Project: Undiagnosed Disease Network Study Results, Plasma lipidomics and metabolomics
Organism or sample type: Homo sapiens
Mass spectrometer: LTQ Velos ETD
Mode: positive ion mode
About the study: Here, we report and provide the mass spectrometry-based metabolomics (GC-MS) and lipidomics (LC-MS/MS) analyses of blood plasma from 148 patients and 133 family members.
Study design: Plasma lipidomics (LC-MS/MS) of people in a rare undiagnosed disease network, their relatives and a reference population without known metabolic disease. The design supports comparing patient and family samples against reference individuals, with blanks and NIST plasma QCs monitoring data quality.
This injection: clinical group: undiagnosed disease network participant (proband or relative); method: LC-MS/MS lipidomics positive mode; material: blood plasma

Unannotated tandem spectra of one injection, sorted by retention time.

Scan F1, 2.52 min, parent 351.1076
ms2 = [
    (122.9079, 13.0),
    (171.1199, 100.0),
    (172.1231, 36.5),
    (191.0907, 22.7),
    (192.0953, 44.7),
    (193.0996, 25.7),
    (228.9948, 19.5),
    (253.2336, 14.4),
    (259.7260, 15.3)
]

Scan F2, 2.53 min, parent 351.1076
ms2 = [
    (97.0899, 6.4),
    (115.1090, 13.8),
    (121.0024, 7.8),
    (170.0576, 11.0),
    (171.1456, 91.6),
    (172.0669, 15.2),
    (174.9332, 8.1),
    (179.0281, 32.7),
    (195.1684, 9.9),
    (208.1804, 8.7),
    (210.1857, 72.0),
    (211.1863, 75.2),
    (218.2376, 100.0),
    (223.1703, 8.7),
    (227.9445, 17.1),
    (229.1708, 17.8),
    (235.2655, 7.5),
    (239.2667, 7.9),
    (243.1773, 12.9),
    (251.2850, 18.8),
    (269.0005, 16.0),
    (281.2750, 13.5),
    (283.0681, 8.0),
    (290.9891, 88.5),
    (291.8221, 13.3),
    (293.2036, 72.7),
    (304.2094, 15.4),
    (305.1780, 29.1),
    (306.1959, 14.6),
    (307.1129, 13.0),
    (308.0487, 20.7),
    (319.1504, 22.2),
    (321.3467, 16.0),
    (331.3642, 20.6),
    (333.3083, 93.4),
    (334.2437, 18.5)
]

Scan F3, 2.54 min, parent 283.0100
ms2 = [
    (89.0533, 62.7),
    (133.0294, 92.4),
    (177.0694, 100.0),
    (195.2248, 13.7),
    (221.1699, 9.1),
    (239.1361, 18.1),
    (265.2092, 24.2),
    (266.1573, 5.3)
]

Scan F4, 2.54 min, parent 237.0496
ms2 = [
    (104.0109, 94.7),
    (105.0521, 8.0),
    (116.0176, 6.6),
    (118.9900, 22.7),
    (122.1250, 4.0),
    (123.0405, 3.3),
    (127.0071, 3.6),
    (133.0733, 10.6),
    (137.1536, 3.8),
    (141.0048, 3.0),
    (158.9860, 7.6),
    (159.8156, 4.6),
    (161.0943, 5.5),
    (163.1522, 3.0),
    (164.0998, 8.6),
    (177.1414, 17.9),
    (179.1487, 5.5),
    (181.1290, 3.6),
    (188.9812, 4.0),
    (191.1622, 4.1),
    (194.0170, 5.3),
    (201.2152, 9.6),
    (203.9431, 8.4),
    (204.9637, 100.0),
    (219.1370, 63.7),
    (220.0014, 9.6)
]

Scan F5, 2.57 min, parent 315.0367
ms2 = [
    (187.1033, 8.7),
    (219.0037, 6.2),
    (233.2356, 5.3),
    (254.2434, 10.4),
    (257.0445, 3.2),
    (282.9431, 100.0),
    (287.1756, 4.8),
    (297.1129, 16.9),
    (298.2016, 3.7)
]

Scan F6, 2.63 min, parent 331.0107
ms2 = [
    (145.1043, 41.7),
    (186.0581, 63.6),
    (187.0605, 5.6),
    (237.0500, 2.7),
    (258.0966, 5.5),
    (298.9882, 2.6),
    (331.0108, 100.0)
]

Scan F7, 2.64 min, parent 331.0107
ms2 = [
    (145.0333, 3.7),
    (168.8819, 3.8),
    (183.0161, 4.4),
    (186.0305, 17.1),
    (186.9834, 6.4),
    (188.8420, 3.2),
    (203.1154, 6.8),
    (207.1879, 10.6),
    (208.2124, 7.0),
    (227.0263, 6.5),
    (235.1636, 3.6),
    (248.0175, 3.0),
    (249.0276, 32.8),
    (252.9630, 6.2),
    (253.9964, 3.9),
    (255.0730, 4.5),
    (257.1929, 4.8),
    (258.0948, 3.1),
    (270.0684, 3.1),
    (271.1089, 6.7),
    (272.1595, 3.0),
    (275.1198, 4.4),
    (285.1035, 4.3),
    (289.1714, 3.8),
    (290.1175, 3.2),
    (298.9252, 100.0),
    (299.9031, 3.1),
    (303.3509, 3.1),
    (313.1367, 16.6),
    (314.0560, 4.8)
]

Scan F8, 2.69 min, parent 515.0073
ms2 = [
    (104.9921, 33.7),
    (186.9953, 100.0),
    (268.9169, 3.3),
    (268.9985, 47.6)
]

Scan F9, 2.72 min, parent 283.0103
ms2 = [
    (89.0261, 68.0),
    (133.0267, 98.0),
    (175.2128, 3.6),
    (177.0964, 100.0),
    (185.1100, 5.8),
    (195.0931, 16.5),
    (201.0693, 19.1),
    (207.1509, 4.5),
    (209.1745, 17.5),
    (221.0551, 8.8),
    (223.1674, 9.3),
    (224.2029, 9.3),
    (225.0920, 5.7),
    (239.0751, 15.8),
    (251.1928, 16.4),
    (255.0912, 4.9),
    (264.1741, 3.4),
    (265.1994, 61.4),
    (266.1353, 26.2)
]

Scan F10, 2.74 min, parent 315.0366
ms2 = [
    (137.9372, 3.4),
    (155.0053, 6.6),
    (169.9723, 10.5),
    (187.1168, 9.1),
    (197.2263, 4.0),
    (217.1939, 6.2),
    (229.0113, 4.3),
    (233.0752, 6.0),
    (240.1922, 3.8),
    (241.0598, 3.6),
    (254.1698, 9.3),
    (254.9874, 10.0),
    (269.1555, 4.7),
    (271.0967, 5.1),
    (272.1729, 3.5),
    (282.9415, 100.0),
    (284.0543, 6.1),
    (297.2386, 18.0),
    (298.1807, 7.7)
]

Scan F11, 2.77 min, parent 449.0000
ms2 = [
    (104.9922, 27.9),
    (120.9662, 56.7),
    (128.9536, 14.4),
    (144.9847, 8.9),
    (186.9128, 3.7),
    (186.9953, 47.3),
    (202.9693, 100.0),
    (203.1738, 14.2),
    (226.9877, 24.4),
    (268.9143, 3.5),
    (268.9985, 7.9),
    (284.8877, 4.7),
    (284.9713, 15.7),
    (285.0737, 3.2),
    (285.1078, 5.3),
    (285.1772, 9.7),
    (328.8340, 15.6),
    (337.0228, 6.8),
    (393.0867, 21.1)
]

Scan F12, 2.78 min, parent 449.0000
ms2 = [
    (268.9279, 4.6),
    (284.9148, 100.0),
    (366.1523, 3.2),
    (367.0289, 45.5),
    (390.8660, 45.4),
    (392.9752, 41.2),
    (404.9092, 33.5),
    (431.1949, 3.7)
]
